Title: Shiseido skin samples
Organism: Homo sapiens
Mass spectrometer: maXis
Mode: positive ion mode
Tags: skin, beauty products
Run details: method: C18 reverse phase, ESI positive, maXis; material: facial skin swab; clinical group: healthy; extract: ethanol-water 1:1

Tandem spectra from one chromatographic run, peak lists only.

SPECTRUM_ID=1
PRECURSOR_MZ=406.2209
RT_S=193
89.0592=44
193.0766=30
210.1297=35
217.1046=30
232.9370=86
233.9373=41
271.2479=27
284.1432=28
298.7632=33
326.8506=42
341.8827=33
345.3229=35
347.0168=26
350.8819=31
368.8874=63
370.8730=38
387.8882=28
388.8854=30
395.7297=42
403.7083=94
404.2115=104
406.2188=999
//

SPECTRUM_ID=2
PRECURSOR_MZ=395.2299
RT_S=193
89.0602=557
131.0811=176
133.0861=999
166.0892=617
175.0937=130
177.1123=278
188.1050=219
189.1065=181
211.1208=172
215.0868=176
219.0165=150
232.1288=207
277.9509=129
306.8946=129
320.9027=150
336.8878=238
365.8069=149
367.8858=141
369.8478=167
369.9223=129
376.3975=140
395.2256=264
//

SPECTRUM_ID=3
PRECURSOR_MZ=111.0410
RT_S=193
88.0238=331
90.5255=245
97.0317=283
99.5305=999
//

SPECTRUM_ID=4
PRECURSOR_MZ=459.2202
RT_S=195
189.0431=148
207.0537=111
233.0704=173
251.0811=155
262.1371=50
277.0964=137
303.1114=50
321.1165=73
326.1500=60
347.1409=37
354.6787=42
392.1858=40
392.6969=72
414.2002=102
414.6994=58
425.2187=127
426.7245=36
428.2343=54
436.2136=999
436.7137=451
437.2180=223
437.7165=43
//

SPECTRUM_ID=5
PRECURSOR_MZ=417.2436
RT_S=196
89.0597=969
90.0609=180
133.0871=999
133.1134=127
134.0906=158
166.0932=235
175.1001=233
177.1125=465
221.1398=244
233.0778=358
243.1493=222
262.8776=154
283.1790=171
305.8515=127
331.1821=162
374.8815=123
376.2127=154
378.8793=136
382.8517=123
390.8861=131
400.3675=159
414.8915=136
//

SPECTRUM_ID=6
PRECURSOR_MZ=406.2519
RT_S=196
131.0690=482
133.0884=999
134.0908=409
164.1113=917
171.1054=435
177.1122=560
191.0698=448
206.9164=581
214.9232=517
221.1405=396
223.1530=495
233.9039=422
239.1557=435
283.1722=577
314.8518=810
327.2013=456
361.1877=469
368.8773=723
370.8897=603
388.8890=607
389.8784=431
390.2561=512
//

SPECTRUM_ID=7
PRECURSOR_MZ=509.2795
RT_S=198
215.0602=38
276.8647=34
329.0009=33
356.8076=34
373.3309=32
409.4519=39
414.0348=46
422.1742=36
424.9784=49
436.4880=49
442.4861=32
454.6866=41
463.2706=36
466.2080=93
498.4919=99
499.1482=34
500.2397=41
506.2614=121
506.7719=97
507.2714=76
507.5035=133
509.2752=999
//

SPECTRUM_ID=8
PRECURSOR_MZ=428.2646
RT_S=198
87.0431=49
89.0607=640
102.0674=75
124.0804=55
131.0703=57
133.0870=999
134.0896=131
151.0967=45
155.1024=64
175.0990=69
177.1122=541
199.1249=144
221.1373=83
222.1427=49
243.1535=84
263.1443=45
265.1660=142
283.1740=147
327.2089=43
353.2271=55
415.1199=43
415.2521=76
//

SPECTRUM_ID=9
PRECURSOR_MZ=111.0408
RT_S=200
79.0183=498
88.0218=187
96.8983=93
97.0287=210
98.8530=99
99.0121=210
100.0335=999
100.9767=75
//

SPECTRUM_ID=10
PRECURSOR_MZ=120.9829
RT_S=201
84.9606=999
102.9710=257
103.0746=21
103.9767=36
120.9804=581
//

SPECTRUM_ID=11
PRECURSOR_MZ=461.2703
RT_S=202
89.0601=717
133.0860=999
134.0924=207
144.0790=67
166.0926=184
177.1116=363
188.1034=303
199.0939=63
199.1185=58
210.1161=280
221.1440=133
232.1275=340
261.1335=76
265.1659=119
283.1814=104
391.1883=69
410.8352=55
428.8627=63
436.1547=54
439.2501=60
446.8566=63
461.2638=170
//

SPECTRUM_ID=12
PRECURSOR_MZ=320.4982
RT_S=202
133.0906=241
157.0827=312
163.0234=210
189.0417=755
190.0400=210
205.0961=202
205.9293=210
215.9207=204
218.0988=548
227.0629=202
227.1104=323
233.0718=999
241.9403=226
247.1011=218
260.9081=302
263.0870=220
277.0952=545
286.0439=233
290.8970=406
295.1116=281
299.8987=265
300.9262=302
//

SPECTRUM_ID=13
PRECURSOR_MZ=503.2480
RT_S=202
189.0436=120
233.0668=180
277.0926=94
308.9178=81
329.0990=106
340.9059=125
351.1611=99
386.8963=94
389.9033=112
399.8669=155
414.8476=84
428.7634=93
436.2028=84
462.6787=102
469.2376=147
469.2686=181
469.7343=130
470.7611=87
472.2584=127
480.2435=999
480.7444=276
481.2434=188
//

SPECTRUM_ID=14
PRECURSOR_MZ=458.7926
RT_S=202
89.0601=979
133.0862=999
175.1036=271
177.1146=965
188.1007=305
221.1392=425
243.1488=193
254.1407=241
297.1756=170
305.1651=174
352.3898=233
361.0974=177
373.9588=160
377.7992=205
387.6865=193
390.8499=205
417.0366=185
417.8364=253
417.9652=189
419.1276=160
430.9494=191
432.8457=219
//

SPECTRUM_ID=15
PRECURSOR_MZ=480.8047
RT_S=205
133.0868=999
145.0247=282
177.1116=873
179.0064=287
184.0722=227
214.9372=232
240.1581=266
261.1320=366
312.8871=221
315.8080=235
339.8525=221
355.8307=221
368.8864=880
370.8621=243
371.7960=232
374.7933=221
410.8598=311
428.8565=459
447.8118=303
454.1216=271
464.8742=820
465.8730=517
//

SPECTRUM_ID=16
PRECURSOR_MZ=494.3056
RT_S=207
89.0610=441
107.0727=115
117.0844=118
133.0869=999
134.0945=108
139.0510=108
177.1134=407
183.0676=117
184.9422=133
199.1219=135
215.9195=112
221.1366=155
225.0785=107
229.0790=106
239.1115=137
241.9435=217
289.1468=98
319.9139=106
352.7902=106
432.8452=100
445.0089=114
452.8483=118
//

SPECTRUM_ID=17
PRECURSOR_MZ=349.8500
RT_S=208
89.0620=275
124.0821=146
133.0854=172
134.0853=161
137.0977=199
199.1275=143
207.0531=145
224.8923=150
233.8975=160
237.1076=148
254.8747=150
255.0919=161
260.0031=197
262.9174=208
267.9414=179
278.9149=155
279.9234=163
284.8800=225
306.9120=161
321.9155=153
323.8838=158
349.8450=999
//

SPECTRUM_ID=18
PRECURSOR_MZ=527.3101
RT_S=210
89.0628=689
166.0919=538
177.1155=395
199.1232=414
265.1682=999
287.1514=407
303.1960=434
323.1559=372
350.4070=403
364.7987=395
379.8688=395
381.9041=434
435.2178=414
449.9706=387
478.1608=399
479.8237=418
498.4886=593
501.0862=422
506.8148=790
507.5003=593
510.8373=449
524.8232=380
//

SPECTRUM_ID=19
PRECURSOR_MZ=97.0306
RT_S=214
78.9985=999
//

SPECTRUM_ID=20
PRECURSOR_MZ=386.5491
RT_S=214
89.0619=999
124.0798=267
133.0869=717
134.0864=226
170.1002=229
173.0534=238
174.0689=238
177.1094=515
196.0826=387
250.1097=241
262.1279=403
263.1103=221
283.1832=340
304.1424=219
314.8494=255
333.8475=275
350.8691=593
353.2182=219
361.0188=226
361.7369=321
368.8769=489
382.3931=289
//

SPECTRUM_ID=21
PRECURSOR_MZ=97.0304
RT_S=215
79.0178=999
//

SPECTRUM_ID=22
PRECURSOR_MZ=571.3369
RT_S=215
89.0494=612
90.0642=586
133.0901=986
166.0924=754
186.0792=580
207.0676=638
215.9189=554
247.8759=999
252.0967=554
310.9103=619
311.9135=670
358.2208=619
388.8882=593
389.8509=625
396.2820=619
428.8444=632
518.7881=690
531.9628=548
532.7408=554
539.4497=606
547.6034=586
549.3268=670
//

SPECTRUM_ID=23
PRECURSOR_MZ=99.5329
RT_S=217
78.9981=166
80.9945=340
88.0247=999
97.0288=366
//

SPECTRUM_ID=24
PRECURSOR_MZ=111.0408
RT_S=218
74.9758=329
90.5263=922
99.5305=999
102.2457=35
108.5362=394
108.7543=44
//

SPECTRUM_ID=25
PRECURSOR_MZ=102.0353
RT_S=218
79.0200=142
84.9613=999
88.0224=155
100.0317=164
//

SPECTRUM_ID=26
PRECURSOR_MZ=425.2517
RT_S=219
89.0594=845
91.0662=156
102.0674=117
124.0797=126
131.0686=205
133.0852=834
134.0869=115
142.0918=144
156.0787=109
166.0900=258
177.1149=999
188.1022=552
221.1363=204
239.1518=386
254.1352=108
276.1418=223
283.1765=157
299.9030=117
304.1031=138
343.0815=137
387.9007=116
393.2060=124
//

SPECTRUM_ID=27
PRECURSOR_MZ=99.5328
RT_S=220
79.0184=246
81.0160=122
88.0247=999
94.0701=50
97.0285=458
//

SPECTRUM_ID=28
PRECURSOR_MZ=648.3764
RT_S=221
89.0610=304
117.0937=113
124.0810=99
131.0714=141
133.0878=572
177.1128=999
199.1246=185
221.1387=335
222.1457=126
239.1506=212
265.1699=243
283.1774=199
287.1755=158
309.1894=148
397.2485=111
417.2668=107
459.2754=118
459.4596=92
573.3537=101
645.3559=144
645.8743=256
646.3854=124
//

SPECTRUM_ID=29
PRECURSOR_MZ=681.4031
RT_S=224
89.0609=828
133.0846=537
177.1203=738
275.1273=738
276.1446=529
299.8393=574
349.1903=522
353.0766=865
353.2219=999
363.8009=895
374.8169=723
379.2273=753
386.2462=611
458.8119=648
459.2420=626
496.1440=686
503.2972=909
516.8028=537
521.7687=566
605.2074=745
620.2437=537
670.9059=760
//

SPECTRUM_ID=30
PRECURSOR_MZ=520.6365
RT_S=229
89.0603=425
124.0814=53
133.0868=999
144.0787=51
146.0956=58
155.1006=117
164.1047=76
166.0913=78
177.1128=686
178.1187=68
188.1043=105
199.1239=110
210.1150=63
219.1135=63
221.1375=208
232.1295=62
243.1502=60
265.1624=94
283.1760=166
327.2000=104
498.4936=48
507.5014=76
//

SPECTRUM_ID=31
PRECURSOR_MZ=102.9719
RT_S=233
79.0207=180
84.9589=999
88.0247=144
91.0260=130
97.0303=271
102.9711=419
//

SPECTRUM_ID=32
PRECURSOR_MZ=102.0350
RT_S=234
79.0208=271
79.8915=59
84.9614=999
88.0291=310
97.0297=461
//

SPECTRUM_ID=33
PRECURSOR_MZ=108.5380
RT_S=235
88.0249=999
89.0092=753
91.0258=718
91.9300=197
97.0260=478
99.0177=908
106.0358=478
//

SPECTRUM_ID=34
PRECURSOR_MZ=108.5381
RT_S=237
79.0179=682
82.0205=473
88.0233=183
89.9634=999
90.9495=263
97.0268=639
98.0175=500
100.0400=677
106.0306=193
107.0325=677
//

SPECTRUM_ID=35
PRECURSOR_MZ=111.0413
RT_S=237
74.9740=340
79.0199=999
87.8980=262
88.0257=730
88.0644=92
93.9599=659
97.0298=687
//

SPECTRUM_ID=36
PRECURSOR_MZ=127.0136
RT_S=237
89.9629=708
99.0023=912
100.9922=815
102.9704=921
114.0376=970
118.0248=999
//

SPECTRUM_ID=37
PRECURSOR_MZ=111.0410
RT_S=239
82.0250=199
87.0030=384
88.0247=701
97.0290=999
99.0130=573
//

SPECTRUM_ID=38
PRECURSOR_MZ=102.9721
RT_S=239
79.0185=145
79.0934=82
82.8906=45
84.9612=999
85.0622=29
88.0206=187
91.0251=201
92.9261=218
95.0319=174
99.0231=127
100.0318=189
//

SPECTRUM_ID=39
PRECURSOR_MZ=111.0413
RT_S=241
78.0075=88
79.0174=675
88.0225=999
88.0736=67
91.0256=115
92.9399=164
97.0188=366
99.1282=42
100.0305=348
//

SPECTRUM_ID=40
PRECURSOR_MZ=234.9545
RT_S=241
157.9285=175
162.0129=37
173.9323=198
174.9301=136
182.9364=182
187.0568=162
198.9349=277
198.9692=152
198.9910=189
200.9285=132
209.0348=204
212.0089=46
216.9350=105
218.9364=97
231.9305=147
234.9560=999
//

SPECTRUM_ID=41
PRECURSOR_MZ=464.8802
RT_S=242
169.1589=570
183.1170=491
293.8956=478
314.8508=500
315.8586=500
332.8605=535
333.8467=521
352.8781=557
362.8475=486
368.8854=798
392.8398=495
394.8631=500
410.8366=486
411.8365=574
412.8409=614
420.4034=482
428.8536=999
433.1318=579
446.8734=592
448.8672=609
455.8170=508
462.3177=570
//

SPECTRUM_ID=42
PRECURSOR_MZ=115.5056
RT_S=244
105.0374=601
106.4992=999
//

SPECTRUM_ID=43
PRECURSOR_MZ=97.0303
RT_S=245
78.9992=999
//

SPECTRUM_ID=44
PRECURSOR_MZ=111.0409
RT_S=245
74.9789=305
79.0170=302
87.0076=426
88.0231=367
91.0281=213
91.0575=438
97.0292=999
100.0345=879
//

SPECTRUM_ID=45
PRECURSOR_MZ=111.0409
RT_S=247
87.0030=311
88.0247=999
90.9481=222
91.0265=266
92.9442=175
92.9875=226
96.0101=517
97.0315=406
100.0148=193
//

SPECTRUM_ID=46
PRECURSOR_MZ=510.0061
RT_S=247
110.0684=180
168.0805=159
184.0754=130
230.0437=174
258.9653=105
277.1324=118
323.8466=113
328.8532=136
399.0028=124
417.8503=112
420.3695=107
434.2139=182
451.8893=153
454.5545=131
454.9846=120
490.7415=154
494.2415=184
498.4923=495
503.4049=151
503.5302=165
507.4967=999
507.6523=109
//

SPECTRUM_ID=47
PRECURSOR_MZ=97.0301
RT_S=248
97.0088=999
97.0307=293
//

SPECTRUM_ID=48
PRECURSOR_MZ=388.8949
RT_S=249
102.0887=189
251.9013=200
256.8833=211
287.1156=198
299.9032=211
310.9126=205
314.8385=278
316.8476=360
334.8764=194
350.8745=232
351.1891=278
352.1967=370
352.8853=228
368.8842=470
369.4307=190
370.1937=200
370.8851=756
371.8754=254
383.2755=293
386.8715=226
387.2025=911
388.8942=999
//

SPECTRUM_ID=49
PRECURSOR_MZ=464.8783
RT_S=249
133.0854=443
296.8422=465
314.8498=405
329.8770=688
331.8967=416
332.8667=401
350.8787=719
359.8707=428
368.8937=401
370.8828=492
374.8217=526
392.8265=541
398.8136=431
410.8373=999
410.8850=409
415.1632=443
428.8497=809
429.8415=545
430.8496=526
442.4677=518
446.8579=942
463.2589=723
//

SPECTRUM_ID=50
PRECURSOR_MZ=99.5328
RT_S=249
77.9400=44
79.0193=508
80.9952=137
87.0026=79
88.0238=587
91.0325=117
97.0290=999
97.9923=105
//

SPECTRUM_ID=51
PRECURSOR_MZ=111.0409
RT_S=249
79.0203=876
88.0250=999
88.0613=82
89.0222=491
91.0288=454
97.0288=434
109.0365=442
//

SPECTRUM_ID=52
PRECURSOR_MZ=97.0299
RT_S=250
78.9973=842
88.0271=999
//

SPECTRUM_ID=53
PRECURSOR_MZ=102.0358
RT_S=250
79.0179=353
84.9604=999
85.0231=50
85.0599=23
97.0307=180
//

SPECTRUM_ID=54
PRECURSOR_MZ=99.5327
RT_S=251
79.0182=322
88.0253=999
88.0781=39
88.0977=109
88.9126=21
97.0301=551
//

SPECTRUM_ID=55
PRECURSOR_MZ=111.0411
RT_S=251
87.0846=103
88.0227=999
97.0293=916
//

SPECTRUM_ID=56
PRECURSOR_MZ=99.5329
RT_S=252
78.9997=139
79.0216=172
82.0177=103
87.0033=132
88.0234=999
90.0184=111
97.0278=781
//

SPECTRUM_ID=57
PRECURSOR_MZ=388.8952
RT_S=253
187.9035=235
212.9999=302
238.8835=227
248.9453=305
264.8783=232
267.8591=345
272.1046=258
284.8388=258
292.9251=279
308.3476=270
310.8368=227
315.8269=225
316.8484=615
334.8673=389
337.2108=324
352.9043=500
355.8598=242
368.8898=279
370.8803=767
375.8705=324
379.0471=239
388.8952=999
//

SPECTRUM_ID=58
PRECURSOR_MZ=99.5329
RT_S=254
79.0169=498
88.0080=509
88.0260=999
97.0064=309
97.0280=535
//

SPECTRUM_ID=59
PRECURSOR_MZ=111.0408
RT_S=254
79.0213=234
87.0085=358
88.0239=999
92.9512=300
97.0263=99
100.0293=132
//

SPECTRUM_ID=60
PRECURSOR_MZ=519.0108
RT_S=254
117.0930=176
133.0902=212
139.0524=184
178.1274=197
179.0801=210
196.9208=201
269.9205=187
368.7858=201
381.2003=212
431.9293=220
434.8133=270
473.3446=182
481.8106=184
485.4030=269
488.0672=185
491.1564=231
494.7676=206
498.4886=999
506.7675=185
507.5027=498
508.0128=352
516.1169=182
//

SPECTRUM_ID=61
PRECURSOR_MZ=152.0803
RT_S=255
98.9873=999
117.9997=930
134.9859=735
141.9722=310
150.0772=884
//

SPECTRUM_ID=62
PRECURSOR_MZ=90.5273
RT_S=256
79.0187=627
88.0239=999
88.5358=235
//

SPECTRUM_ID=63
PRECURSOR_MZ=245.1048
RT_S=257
83.0209=85
97.1019=101
178.9180=87
189.1134=123
208.9676=43
213.0394=92
216.0934=129
222.9398=115
226.9653=87
227.0562=81
228.2304=140
236.0982=140
245.1015=999
//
